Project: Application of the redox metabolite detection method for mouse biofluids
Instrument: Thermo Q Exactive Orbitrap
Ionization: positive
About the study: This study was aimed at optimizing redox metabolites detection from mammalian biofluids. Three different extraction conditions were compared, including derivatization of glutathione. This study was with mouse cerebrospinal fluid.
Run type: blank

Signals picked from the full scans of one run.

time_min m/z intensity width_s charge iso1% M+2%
17.00 133.065 1.7e4 26 - - -
17.00 118.050 1.5e4 12 - - -
17.00 234.967 1.5e4 20 - - -
17.00 142.005 1.4e4 23 - - -
17.00 107.085 1.4e4 29 - - -
17.00 344.891 1.3e4 15 - - -
17.03 373.945 1.9e4 65 - - -
17.03 224.185 1.7e4 45 - - -
17.03 124.076 1.6e4 8 - - -
17.03 130.065 1.5e4 39 - - -
17.03 613.180 1.4e4 30 - - -
17.03 437.899 1.4e4 17 - - -
17.03 211.096 1.4e4 8 - - -
17.03 164.107 1.1e4 14 - - -
17.05 297.948 1.9e4 131 - - -
17.05 317.149 1.7e4 29 - - -
17.05 152.107 1.2e4 17 - - -
17.08 335.944 2.1e4 184 - - -
17.08 114.111 1.7e4 17 - - -
17.08 274.959 1.7e4 29 - - -
17.08 220.133 1.4e4 15 - - -
17.08 183.149 1.3e4 12 - - -
17.08 489.397 1.3e4 11 - - -
17.10 182.024 1.9e4 95 - - -
17.10 221.074 1.9e4 56 - - -
17.10 214.939 1.5e4 21 - - -
17.10 193.159 1.5e4 27 - - -
17.10 141.127 1.4e4 35 - - -
17.13 182.009 2.0e4 45 - - -
17.13 297.082 1.6e4 35 - - -
17.15 340.267 2.0e4 21 - - -
17.15 178.956 1.9e4 23 - - -
17.15 112.076 1.4e4 24 - - -
17.15 390.867 1.4e4 26 - - -
17.18 227.200 2.1e4 78 - - -
17.18 165.127 1.9e4 63 - - -
17.18 96.081 1.8e4 17 - - -
17.18 109.065 1.6e4 24 - - -
17.18 173.165 1.4e4 11 - - -
17.18 230.175 1.1e4 9 - - -
